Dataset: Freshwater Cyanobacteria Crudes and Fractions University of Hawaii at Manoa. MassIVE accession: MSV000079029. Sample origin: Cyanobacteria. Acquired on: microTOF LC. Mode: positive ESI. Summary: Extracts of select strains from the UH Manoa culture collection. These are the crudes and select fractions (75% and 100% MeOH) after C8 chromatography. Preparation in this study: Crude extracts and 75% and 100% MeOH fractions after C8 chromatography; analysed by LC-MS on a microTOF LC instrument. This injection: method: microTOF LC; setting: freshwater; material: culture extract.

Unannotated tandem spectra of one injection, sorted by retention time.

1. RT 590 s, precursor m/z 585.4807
(282.2797,3)
(284.2322,3)
(289.1756,3)
(313.2103,4)
(331.2189,3)
(406.1900,3)
(477.3570,3)
(499.0318,3)
(536.7131,3)
(543.0375,3)
(545.4764,4)
(564.2603,3)
(565.4269,3)
(581.2701,3)
(582.7550,3)
(583.4683,100)
(583.9563,3)
(585.4815,76)

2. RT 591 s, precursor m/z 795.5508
(273.1444,23)
(314.7351,24)
(426.2552,28)
(456.2859,27)
(480.3141,23)
(596.7092,27)
(707.4622,24)
(759.5462,21)
(768.8976,25)
(775.3452,31)
(783.5138,23)
(791.3665,25)
(791.6550,39)
(792.5146,27)
(793.0243,40)
(793.5350,100)
(793.9582,31)
(795.5448,55)

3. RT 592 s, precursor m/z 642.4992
(290.0217,9)
(296.2713,12)
(321.3056,10)
(329.2380,10)
(345.2274,12)
(358.2311,22)
(376.2442,10)
(377.2406,11)
(378.2689,15)
(389.2954,12)
(545.4318,14)
(580.5139,16)
(585.5350,16)
(624.4695,14)
(625.4814,17)
(639.4033,20)
(640.9767,12)
(642.5043,100)

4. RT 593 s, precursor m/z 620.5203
(217.0989,2)
(227.9669,1)
(249.0988,2)
(271.9763,1)
(291.9355,1)
(310.3177,2)
(340.3649,2)
(393.9629,2)
(413.9609,1)
(477.9700,1)
(490.1150,1)
(513.3445,1)
(539.9893,2)
(587.4957,1)
(602.5123,2)
(617.4658,4)
(618.4781,5)
(620.5182,100)

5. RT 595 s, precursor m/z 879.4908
(288.9992,7)
(329.0333,11)
(341.2044,6)
(583.2520,31)
(584.2488,19)
(585.2532,6)
(623.2463,11)
(624.2519,13)
(625.2646,14)
(784.8347,6)
(875.7317,10)
(876.4617,6)
(876.9086,8)
(877.0995,6)
(877.3562,7)
(877.6097,19)
(877.8727,10)
(879.4857,100)

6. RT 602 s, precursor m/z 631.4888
(290.9561,2)
(313.2822,2)
(315.2669,2)
(319.2413,3)
(320.2404,3)
(321.2329,2)
(323.3344,2)
(337.2317,2)
(361.2322,2)
(375.2470,2)
(376.2632,2)
(389.3332,1)
(461.5570,2)
(509.2079,2)
(605.0377,2)
(628.5109,2)
(629.5084,4)
(631.4868,100)

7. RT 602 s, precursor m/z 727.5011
(258.1640,23)
(301.2224,23)
(358.2218,25)
(577.6641,24)
(604.6614,24)
(617.4881,26)
(640.0732,23)
(649.9325,24)
(685.4352,89)
(686.4395,100)
(702.4524,23)
(711.0272,25)
(716.1699,24)
(720.2014,27)
(724.0900,30)
(724.3337,31)
(724.6783,49)
(725.6689,38)

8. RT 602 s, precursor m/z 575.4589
(150.1299,9)
(207.1747,13)
(268.3093,10)
(291.1874,9)
(292.1933,11)
(296.1438,9)
(305.1738,11)
(333.1707,10)
(381.1382,10)
(406.2928,9)
(438.2890,10)
(471.3455,8)
(543.5724,12)
(546.5191,12)
(572.2576,17)
(572.4401,13)
(573.4321,43)
(575.4549,100)

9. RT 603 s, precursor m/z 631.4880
(303.2393,1)
(307.2218,1)
(313.2754,2)
(319.2191,8)
(320.2189,2)
(321.2378,1)
(322.2358,1)
(323.3312,2)
(350.0170,1)
(354.3715,1)
(375.2589,3)
(377.2654,3)
(486.9731,2)
(539.5820,1)
(590.9307,2)
(615.5097,1)
(629.4936,2)
(631.4869,100)

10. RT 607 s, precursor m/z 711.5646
(353.2084,12)
(368.0609,7)
(371.2352,7)
(415.3247,94)
(416.3310,22)
(439.2077,7)
(495.2603,11)
(551.3326,10)
(597.4881,10)
(613.4847,13)
(614.4921,9)
(663.4627,9)
(664.4620,7)
(695.4585,10)
(708.4516,7)
(708.9622,8)
(709.5891,9)
(711.5638,100)

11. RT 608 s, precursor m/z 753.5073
(431.7610,17)
(495.2904,18)
(497.3041,36)
(498.3201,17)
(707.0214,23)
(729.4861,20)
(734.4703,25)
(736.3199,19)
(740.5640,16)
(743.2031,30)
(744.3331,21)
(750.1531,17)
(750.7333,16)
(751.0540,25)
(751.3312,29)
(751.5391,100)
(751.7602,15)
(753.5134,44)

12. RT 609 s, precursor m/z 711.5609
(415.3253,100)
(416.3314,31)
(417.3205,7)
(495.2732,6)
(496.2767,5)
(551.3364,6)
(552.3260,7)
(555.8126,6)
(576.8677,4)
(580.0720,5)
(607.3872,10)
(608.3911,4)
(613.4788,5)
(615.4939,5)
(663.4599,6)
(671.0324,5)
(695.6658,6)
(711.5606,99)

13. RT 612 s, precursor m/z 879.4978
(217.1034,23)
(271.9237,21)
(345.4050,33)
(521.5226,29)
(580.6095,30)
(583.2474,51)
(625.2468,32)
(657.4949,22)
(861.5938,23)
(862.0055,22)
(867.1787,24)
(873.8366,28)
(876.1842,28)
(876.5862,28)
(877.3685,39)
(877.6036,33)
(877.8574,67)
(879.4854,100)

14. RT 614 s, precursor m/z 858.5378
(244.1537,8)
(326.2146,8)
(369.9712,10)
(495.2846,11)
(497.3063,12)
(498.3096,14)
(501.0703,9)
(612.9188,9)
(656.9556,9)
(751.5399,100)
(752.5362,46)
(754.7869,8)
(824.7609,8)
(843.9470,9)
(854.5728,8)
(856.0881,8)
(856.4450,20)
(856.8290,8)

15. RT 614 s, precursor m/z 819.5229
(415.9476,16)
(427.2560,18)
(430.8078,14)
(497.3051,16)
(644.6616,14)
(751.5253,100)
(752.5388,49)
(785.3527,14)
(791.9405,14)
(799.5287,15)
(800.5024,14)
(804.5294,17)
(814.9196,15)
(815.3162,20)
(815.5459,15)
(816.5793,17)
(816.8604,16)
(817.6004,21)

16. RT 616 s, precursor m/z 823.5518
(401.9104,32)
(416.0126,36)
(431.2842,34)
(497.9644,38)
(725.4753,32)
(743.5130,39)
(750.2404,39)
(751.5263,100)
(752.5341,86)
(753.5333,63)
(758.2234,39)
(769.5165,32)
(775.6647,43)
(820.3115,58)
(820.5529,78)
(820.7569,93)
(821.3530,40)
(823.5510,68)

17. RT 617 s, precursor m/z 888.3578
(267.8292,45)
(297.2198,34)
(319.2294,29)
(354.7315,41)
(446.9255,30)
(565.8059,38)
(620.0728,39)
(648.7629,29)
(704.7181,29)
(751.5565,36)
(867.7607,43)
(870.3917,35)
(877.1940,36)
(884.6021,70)
(885.1515,50)
(885.3121,35)
(885.9002,45)
(888.3710,100)

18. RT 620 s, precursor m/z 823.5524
(229.1523,33)
(362.7604,32)
(559.1238,32)
(577.3730,38)
(590.3730,33)
(657.9690,35)
(719.5245,72)
(765.9839,42)
(798.5197,36)
(803.3726,40)
(820.1358,46)
(820.3459,94)
(820.7292,53)
(820.9554,77)
(821.1640,56)
(821.3630,83)
(821.5649,48)
(823.5473,100)

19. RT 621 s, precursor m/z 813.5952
(150.1352,33)
(283.1693,15)
(557.5982,15)
(586.1677,15)
(735.0578,17)
(744.1766,17)
(775.3275,26)
(783.0554,24)
(783.7101,17)
(792.1558,16)
(792.6941,17)
(794.1306,15)
(794.5258,18)
(809.7086,29)
(810.7900,26)
(811.5400,42)
(811.7347,50)
(813.6070,100)

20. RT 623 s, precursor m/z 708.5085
(383.1335,9)
(439.1997,58)
(440.2094,15)
(495.2643,100)
(496.2658,23)
(551.3278,54)
(552.3315,55)
(553.3307,9)
(607.3854,74)
(608.3917,67)
(609.3989,8)
(610.3964,9)
(663.4474,96)
(664.4559,39)
(665.4580,13)
(704.8224,9)
(705.0566,8)
(706.6825,8)

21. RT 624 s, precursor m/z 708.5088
(383.1352,17)
(439.2002,49)
(440.1968,11)
(495.2640,77)
(496.2642,32)
(497.2845,5)
(551.3259,58)
(552.3271,23)
(553.3430,13)
(607.3891,100)
(608.3886,28)
(609.4027,7)
(663.4503,93)
(664.4547,34)
(665.4639,6)
(704.8085,8)
(705.4799,5)
(706.8900,9)

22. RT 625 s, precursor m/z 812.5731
(150.1307,100)
(151.1340,14)
(381.1134,4)
(386.2452,4)
(463.0373,4)
(619.8030,5)
(685.7759,5)
(751.3234,5)
(781.5167,4)
(785.3885,4)
(794.5880,4)
(799.7451,4)
(808.7506,6)
(809.3741,4)
(809.5592,8)
(809.9265,4)
(810.3870,5)
(810.5847,4)

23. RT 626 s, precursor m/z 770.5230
(237.1135,46)
(383.0572,40)
(426.2684,46)
(431.2710,53)
(465.2621,49)
(477.2735,49)
(530.7929,49)
(721.6270,47)
(723.4898,43)
(726.6481,68)
(745.1681,60)
(749.2106,71)
(753.4915,51)
(765.1021,56)
(767.5235,100)
(768.1708,66)
(768.3488,68)
(768.5284,88)

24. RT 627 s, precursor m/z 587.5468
(248.2043,7)
(253.8803,8)
(305.1627,7)
(323.1020,5)
(347.1369,6)
(383.2693,8)
(385.1685,7)
(410.2470,6)
(458.4399,6)
(477.3431,6)
(478.3185,5)
(519.3849,5)
(530.2643,6)
(569.0098,6)
(584.4713,6)
(585.4268,13)
(585.9208,7)
(587.5422,100)

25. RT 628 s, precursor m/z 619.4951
(233.0088,10)
(236.9859,10)
(267.9440,11)
(292.9166,10)
(309.3192,10)
(331.0101,12)
(337.2439,11)
(424.1915,11)
(507.3827,12)
(514.3850,11)
(531.4540,11)
(539.9961,11)
(559.0333,12)
(598.9225,11)
(601.5462,12)
(616.5308,13)
(617.4545,37)
(619.4861,100)

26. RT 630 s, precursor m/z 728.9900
(334.1955,7)
(368.2077,7)
(389.2703,6)
(402.3578,6)
(494.0603,6)
(620.0093,9)
(685.4311,100)
(686.4279,31)
(687.4459,9)
(714.7547,10)
(716.1699,10)
(718.6627,6)
(724.8965,8)
(726.3045,7)
(726.4796,13)
(726.8433,8)
(727.1780,7)
(728.9825,9)

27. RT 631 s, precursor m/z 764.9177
(391.7519,17)
(423.7715,17)
(527.4058,19)
(576.3779,19)
(640.0572,20)
(688.9011,16)
(706.8859,17)
(717.5155,20)
(735.8876,19)
(741.1019,16)
(744.4896,20)
(753.1066,20)
(761.1752,21)
(761.3334,31)
(762.0107,19)
(762.1339,24)
(763.1814,29)
(764.9149,100)

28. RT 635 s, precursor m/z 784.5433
(233.8171,32)
(323.1823,34)
(495.2607,95)
(541.0934,29)
(551.3204,49)
(552.3165,30)
(607.3870,100)
(608.3908,33)
(663.4498,68)
(682.9577,43)
(736.8217,33)
(765.1077,51)
(771.1265,33)
(774.2806,36)
(782.1720,33)
(782.5453,59)
(782.7287,32)
(782.9233,64)

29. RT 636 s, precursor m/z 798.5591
(134.1026,12)
(136.1159,100)
(137.1157,20)
(493.3096,11)
(584.3480,15)
(687.4412,17)
(744.9594,13)
(754.5068,13)
(759.4702,12)
(763.0757,14)
(768.3322,12)
(773.9082,13)
(776.7659,15)
(783.7101,15)
(794.5336,19)
(794.7390,21)
(794.9391,15)
(795.7878,12)

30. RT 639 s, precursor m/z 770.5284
(228.8243,36)
(308.7029,31)
(461.8584,35)
(534.1467,49)
(547.1005,42)
(615.2409,48)
(653.0891,30)
(744.2784,52)
(749.3851,33)
(761.2455,42)
(765.1198,42)
(766.6409,44)
(767.6986,50)
(767.8376,31)
(768.0197,82)
(768.2240,31)
(768.5207,63)
(768.7188,100)

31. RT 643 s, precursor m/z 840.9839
(331.1861,51)
(345.2392,46)
(485.2865,61)
(495.2796,51)
(534.6624,49)
(552.3465,63)
(559.8475,49)
(688.1819,58)
(762.7589,61)
(768.3322,54)
(823.5182,51)
(829.9683,69)
(837.5525,99)
(837.7917,100)
(837.9825,86)
(838.1606,54)
(838.3953,49)
(839.0652,51)

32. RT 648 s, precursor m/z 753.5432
(236.1488,5)
(441.7657,4)
(471.0411,4)
(475.3638,5)
(497.3090,26)
(498.3091,8)
(514.3561,5)
(678.9489,4)
(684.7581,3)
(736.1125,4)
(736.3027,5)
(736.6035,4)
(743.8463,4)
(749.7982,4)
(751.0089,4)
(751.5414,4)
(751.7156,4)
(753.5469,100)

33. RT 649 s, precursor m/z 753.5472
(197.0978,2)
(313.2748,3)
(497.3046,15)
(498.3134,5)
(499.3147,3)
(571.2625,2)
(613.3766,2)
(623.3789,2)
(629.9374,3)
(640.1862,2)
(710.4047,3)
(736.3373,2)
(736.6120,3)
(750.4998,2)
(750.8063,3)
(751.0126,6)
(751.4874,2)
(753.5457,100)

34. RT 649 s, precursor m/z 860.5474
(259.1483,8)
(429.9351,7)
(497.3104,30)
(665.3970,6)
(753.5488,100)
(754.5472,40)
(755.5499,25)
(817.1083,7)
(841.1715,6)
(843.1694,5)
(856.2881,7)
(856.7205,11)
(857.1091,7)
(857.6953,7)
(857.9677,8)
(858.2479,9)
(858.5759,14)
(858.9754,6)

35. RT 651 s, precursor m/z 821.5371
(250.1665,6)
(313.2729,7)
(353.8677,5)
(367.8898,5)
(453.2817,5)
(497.3055,21)
(498.3151,9)
(539.3156,4)
(753.5427,100)
(753.9991,4)
(754.5493,44)
(755.5541,12)
(756.5463,5)
(768.6503,5)
(802.9391,5)
(817.7462,5)
(819.5674,7)
(819.7859,4)

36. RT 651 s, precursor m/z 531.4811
(74.0437,7)
(269.1662,7)
(277.1730,7)
(310.2841,6)
(324.1456,5)
(332.7986,7)
(361.8019,4)
(390.1009,5)
(447.3724,4)
(459.3958,5)
(461.2696,4)
(468.2644,5)
(469.3962,5)
(483.3926,5)
(487.3084,6)
(528.3871,7)
(529.4245,9)
(531.4831,100)

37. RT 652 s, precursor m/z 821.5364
(395.1786,4)
(489.5648,4)
(497.3030,16)
(537.3011,5)
(538.3463,5)
(571.9636,4)
(733.4860,6)
(753.5442,100)
(754.5485,41)
(755.5562,11)
(760.8235,4)
(761.2061,5)
(785.7101,5)
(802.5418,5)
(808.8022,5)
(817.7217,6)
(818.3762,5)
(819.5336,10)

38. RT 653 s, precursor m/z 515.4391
(277.2792,11)
(310.2167,16)
(331.2537,12)
(367.1932,11)
(451.4108,7)
(473.3960,9)
(512.5191,7)
(513.4216,19)
(515.4361,100)

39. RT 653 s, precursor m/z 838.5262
(319.6965,25)
(451.9391,18)
(454.3138,21)
(475.3332,18)
(479.9790,21)
(497.3161,23)
(568.7057,18)
(607.1250,18)
(753.5433,100)
(754.5612,62)
(768.3441,23)
(777.6722,27)
(812.4502,19)
(819.0227,21)
(822.4011,26)
(834.9058,23)
(835.5580,19)
(836.5393,26)

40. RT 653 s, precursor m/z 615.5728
(302.1081,5)
(320.2667,3)
(347.2676,6)
(366.1923,3)
(393.2042,8)
(473.3267,4)
(498.2632,5)
(514.2839,6)
(529.4427,8)
(553.3807,4)
(559.0032,4)
(571.3997,6)
(598.3766,7)
(612.3982,8)
(612.5904,3)
(613.4821,10)
(613.5140,9)
(615.5726,100)

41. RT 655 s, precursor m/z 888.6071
(396.2310,24)
(427.2166,28)
(497.2967,38)
(682.9577,23)
(718.9875,29)
(753.5510,93)
(754.5681,30)
(779.5658,100)
(780.5553,44)
(799.8894,22)
(858.9950,23)
(870.5798,23)
(873.5729,23)
(884.7670,23)
(885.0759,26)
(885.5974,42)
(886.0331,23)
(888.6007,40)

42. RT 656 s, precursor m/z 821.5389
(539.6709,23)
(549.8475,20)
(556.6846,29)
(710.8234,21)
(713.4833,21)
(720.7148,23)
(736.3547,21)
(753.5508,100)
(754.5493,59)
(755.5687,20)
(764.8906,29)
(771.1151,21)
(800.3582,21)
(803.1326,25)
(807.4431,23)
(808.5485,21)
(818.2202,21)
(819.9534,28)

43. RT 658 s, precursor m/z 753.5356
(497.3027,13)
(521.9449,12)
(557.8735,14)
(646.9458,11)
(662.1945,11)
(727.2153,13)
(733.5551,12)
(735.1962,13)
(736.3201,11)
(737.3237,13)
(738.6287,14)
(748.5129,13)
(750.9915,16)
(751.1487,12)
(751.3141,18)
(751.4977,12)
(751.9668,12)
(753.5386,100)

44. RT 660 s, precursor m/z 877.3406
(388.7423,70)
(599.3906,68)
(647.6270,64)
(745.4988,66)
(811.5783,62)
(841.1901,83)
(851.5916,74)
(858.1732,64)
(858.9763,66)
(865.9028,72)
(873.0201,68)
(873.1716,68)
(873.3657,81)
(873.8254,100)
(874.0945,64)
(874.9489,70)
(875.4766,70)
(877.3494,68)

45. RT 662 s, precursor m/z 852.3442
(304.9846,24)
(369.2237,27)
(664.1644,26)
(827.3286,29)
(837.9761,28)
(841.2261,26)
(841.3749,32)
(841.6523,26)
(847.3950,28)
(847.9147,28)
(848.8697,27)
(849.5258,24)
(849.7560,51)
(849.9700,100)
(850.1733,34)
(850.3839,51)
(850.5548,31)
(850.7564,42)

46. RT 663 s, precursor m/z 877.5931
(301.1892,26)
(357.9685,24)
(583.2545,20)
(610.8532,22)
(614.4664,23)
(638.4294,22)
(795.7482,22)
(809.5275,20)
(841.7632,27)
(852.8221,20)
(859.9668,22)
(860.3407,27)
(862.5671,22)
(873.9893,28)
(874.3833,23)
(875.4632,28)
(875.6407,21)
(877.6023,100)

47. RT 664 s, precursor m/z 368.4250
(190.9625,10)
(194.1113,9)
(232.1145,8)
(256.1911,10)
(259.8157,3)
(282.1298,6)
(285.8897,4)
(313.8989,9)
(324.3321,23)
(325.3288,9)
(341.9191,6)
(342.1077,11)
(365.1318,10)
(366.1191,12)
(368.4203,100)

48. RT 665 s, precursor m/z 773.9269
(378.2442,21)
(518.6008,31)
(556.5493,28)
(744.5071,25)
(750.6945,30)
(755.7330,23)
(756.1749,22)
(760.8587,29)
(761.6677,23)
(766.5134,21)
(770.3656,28)
(770.6689,28)
(770.8601,25)
(770.9227,23)
(770.9912,36)
(771.3213,24)
(771.5720,37)
(773.9243,100)

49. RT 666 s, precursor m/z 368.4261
(242.9202,9)
(278.1928,5)
(308.2103,7)
(321.9229,8)
(323.9046,6)
(324.3177,3)
(333.3104,4)
(344.9314,7)
(365.2902,10)
(366.3143,8)
(366.7170,5)
(368.4239,100)

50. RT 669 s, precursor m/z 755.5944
(283.2015,38)
(488.8035,35)
(500.4427,34)
(615.8894,33)
(716.5112,43)
(732.5714,36)
(736.0952,36)
(744.1767,45)
(744.9072,47)
(746.0733,52)
(751.5585,55)
(752.1624,52)
(752.6027,88)
(753.1204,50)
(753.3088,53)
(753.5192,100)
(753.7580,41)
(754.0867,57)

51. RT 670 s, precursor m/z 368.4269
(136.1179,11)
(240.1661,9)
(261.0604,11)
(324.3522,18)
(327.1710,8)
(368.4219,100)

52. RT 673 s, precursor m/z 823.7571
(334.0091,41)
(411.9402,34)
(489.9034,35)
(753.3342,34)
(785.2100,46)
(787.7664,36)
(792.3533,44)
(801.3324,52)
(802.7164,47)
(807.0628,39)
(812.4139,41)
(814.7413,47)
(819.2052,44)
(820.3733,35)
(820.5459,98)
(820.7875,47)
(820.9425,100)
(821.5573,36)

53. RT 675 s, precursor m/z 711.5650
(246.1398,33)
(265.9028,56)
(406.2672,35)
(431.2711,40)
(437.6754,41)
(440.2129,47)
(441.2701,53)
(476.7862,42)
(537.0234,43)
(591.5428,33)
(607.3780,49)
(608.3787,33)
(612.4140,35)
(613.4781,41)
(664.4437,43)
(665.4299,52)
(707.5132,42)
(709.5490,100)

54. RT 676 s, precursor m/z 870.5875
(539.0787,60)
(571.3845,51)
(620.0729,54)
(764.9258,55)
(807.5431,49)
(832.6150,54)
(836.7991,55)
(841.3380,51)
(845.3180,57)
(850.0135,73)
(854.5543,60)
(858.3786,66)
(859.1632,60)
(866.0673,51)
(866.8042,61)
(867.3854,100)
(868.3807,49)
(868.5932,57)

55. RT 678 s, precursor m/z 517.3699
(232.9699,6)
(247.1710,13)
(247.9232,8)
(296.8134,6)
(345.2393,7)
(399.2695,7)
(413.2480,9)
(421.2427,7)
(431.3373,6)
(432.9937,6)
(433.2989,6)
(447.1951,9)
(468.2507,12)
(473.3174,9)
(485.3427,7)
(501.3415,8)
(515.3585,26)
(517.3701,100)

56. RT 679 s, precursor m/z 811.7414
(150.1312,100)
(490.3268,31)
(651.0381,25)
(701.4899,25)
(714.4481,29)
(736.9775,31)
(764.0094,31)
(766.0017,40)
(770.4895,30)
(778.8994,23)
(783.5139,23)
(786.9078,25)
(795.1190,36)
(808.3146,23)
(808.5485,23)
(809.0146,23)
(809.7469,62)
(811.7516,94)

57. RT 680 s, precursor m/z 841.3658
(282.8477,25)
(297.6815,29)
(337.6889,26)
(511.3247,22)
(551.3732,22)
(697.2585,25)
(759.5054,21)
(766.0546,26)
(772.8801,24)
(778.0990,31)
(807.8417,29)
(837.4850,47)
(837.7288,36)
(837.9496,21)
(838.4871,67)
(839.4875,26)
(839.7493,29)
(841.3690,100)

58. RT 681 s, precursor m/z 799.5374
(327.9439,31)
(376.9065,35)
(613.1241,30)
(742.2303,33)
(765.3314,49)
(765.9135,36)
(768.5090,38)
(773.5182,35)
(774.3162,32)
(775.5228,43)
(782.7346,39)
(784.5849,46)
(785.5137,30)
(786.8542,42)
(790.1836,43)
(797.2774,30)
(797.5532,37)
(799.5413,100)

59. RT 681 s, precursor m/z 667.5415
(234.1194,9)
(247.1009,7)
(307.1927,6)
(337.1515,6)
(351.1509,7)
(407.1928,8)
(453.1867,6)
(493.3946,6)
(496.2590,7)
(503.0414,6)
(527.2888,7)
(536.2703,8)
(584.7179,9)
(622.5834,6)
(664.9039,10)
(665.4401,11)
(665.6217,13)
(667.5433,100)

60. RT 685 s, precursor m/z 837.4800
(310.2055,24)
(544.5985,33)
(583.2462,25)
(654.0995,31)
(794.7236,25)
(802.7585,24)
(812.8137,24)
(814.7595,31)
(817.9285,24)
(820.7933,24)
(821.3596,38)
(823.0228,24)
(823.5533,24)
(824.1388,33)
(826.3546,27)
(832.9461,24)
(834.2712,27)
(837.4866,100)

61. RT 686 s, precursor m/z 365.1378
(110.0528,26)
(206.1576,55)
(235.1153,71)
(259.0867,52)
(299.0138,48)
(305.1627,71)
(341.9073,48)
(361.0143,35)
(363.1491,58)
(363.2462,100)

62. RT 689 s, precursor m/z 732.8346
(388.2523,14)
(402.7543,14)
(477.1621,14)
(547.3392,15)
(680.5444,21)
(708.1577,15)
(715.6924,21)
(717.5183,20)
(721.8071,18)
(728.0923,18)
(729.1592,16)
(729.3360,20)
(729.4915,23)
(729.6315,31)
(730.0112,18)
(730.7708,29)
(730.9849,19)
(732.8314,100)

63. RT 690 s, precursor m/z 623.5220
(189.0208,9)
(268.9885,9)
(306.6790,9)
(311.2918,23)
(340.3532,17)
(391.9791,9)
(393.9630,15)
(455.9729,11)
(475.3676,8)
(475.9986,10)
(496.0460,10)
(577.3119,19)
(618.5183,11)
(620.0729,17)
(620.8828,10)
(621.5297,11)
(622.0164,81)
(623.5180,100)

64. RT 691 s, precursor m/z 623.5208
(264.9370,8)
(287.9600,14)
(296.3303,9)
(311.2911,9)
(337.1385,9)
(391.9791,7)
(403.2278,7)
(418.3433,6)
(431.0461,7)
(449.4086,8)
(477.9840,7)
(539.3649,7)
(541.0045,10)
(606.4969,8)
(613.6766,12)
(620.4280,12)
(621.3102,7)
(623.5204,100)

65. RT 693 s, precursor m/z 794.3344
(291.8593,56)
(366.2574,59)
(449.0708,62)
(512.3919,62)
(681.7256,55)
(684.4412,56)
(762.1077,62)
(773.5359,64)
(778.0101,76)
(778.2769,79)
(782.6577,71)
(782.9431,56)
(783.1393,65)
(790.8885,65)
(791.2896,67)
(791.7279,67)
(792.5242,100)
(792.6997,56)

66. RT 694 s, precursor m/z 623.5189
(265.9444,44)
(297.2308,42)
(322.9760,52)
(327.9670,54)
(340.3580,100)
(345.1682,52)
(366.2655,52)
(377.0302,56)
(393.9823,44)
(413.9869,46)
(416.9754,67)
(475.9905,54)
(540.0121,71)
(573.3823,52)
(607.4235,79)
(620.4105,79)
(621.3130,48)
(621.5182,54)

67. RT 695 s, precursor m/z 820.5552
(432.3175,56)
(557.8434,77)
(565.1542,70)
(684.8248,60)
(699.4822,58)
(723.4899,60)
(726.8888,56)
(764.9964,68)
(784.2100,60)
(803.3367,84)
(804.2945,68)
(806.9180,81)
(808.3854,88)
(816.8056,60)
(817.1922,63)
(817.3635,67)
(817.6195,100)
(818.7491,60)

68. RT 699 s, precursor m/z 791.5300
(311.9482,62)
(341.2240,51)
(472.0378,72)
(515.3206,52)
(574.1763,46)
(664.4273,49)
(765.1199,61)
(770.5072,61)
(770.6487,68)
(776.7261,58)
(777.8679,69)
(778.7749,51)
(782.6755,79)
(787.8605,83)
(787.9357,49)
(788.0065,56)
(789.3416,66)
(790.0183,100)

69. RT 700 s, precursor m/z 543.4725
(264.1556,12)
(333.3337,4)
(337.1386,5)
(369.2360,9)
(395.1533,4)
(415.2720,8)
(417.1967,5)
(464.3826,10)
(498.2633,4)
(499.4450,7)
(527.4205,4)
(534.3383,3)
(539.2120,9)
(540.4561,9)
(543.4724,100)

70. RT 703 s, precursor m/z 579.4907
(245.1208,6)
(252.2680,4)
(335.9341,7)
(385.2312,8)
(407.2186,4)
(458.0579,5)
(460.0930,7)
(469.3410,5)
(489.4380,8)
(491.3296,5)
(537.5258,6)
(553.8307,5)
(561.2965,5)
(571.6283,6)
(575.4381,9)
(576.3290,8)
(577.4208,9)
(579.4958,100)

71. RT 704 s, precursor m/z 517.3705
(150.1299,16)
(265.1861,14)
(277.0882,13)
(285.1250,9)
(293.1785,8)
(322.2204,10)
(364.0607,12)
(413.0536,10)
(414.8044,9)
(429.3685,9)
(433.0601,9)
(442.3688,11)
(470.3221,13)
(501.3558,11)
(513.4025,11)
(514.3740,11)
(515.3527,26)
(517.3654,100)

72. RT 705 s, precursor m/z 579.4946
(297.1319,7)
(305.1628,9)
(312.1734,9)
(318.1370,7)
(332.1477,7)
(407.2443,7)
(422.2245,10)
(431.1784,11)
(438.2757,9)
(441.3237,9)
(449.1384,8)
(473.1465,10)
(494.9818,6)
(519.2979,5)
(575.4142,9)
(576.3852,13)
(577.3788,12)
(579.4890,100)

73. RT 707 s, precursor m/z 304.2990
(212.2403,33)
(212.9209,3)
(213.2497,6)
(227.1304,7)
(238.7753,9)
(249.0184,6)
(250.0455,5)
(252.0554,9)
(274.1462,9)
(276.1658,6)
(277.1306,6)
(302.1830,5)
(304.3004,100)

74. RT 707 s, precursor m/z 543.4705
(257.1716,18)
(331.1958,6)
(367.1322,9)
(375.2624,10)
(392.2315,4)
(431.1520,9)
(436.2629,11)
(441.2969,6)
(457.3215,6)
(461.5298,4)
(501.2823,10)
(540.5598,11)
(543.4678,100)
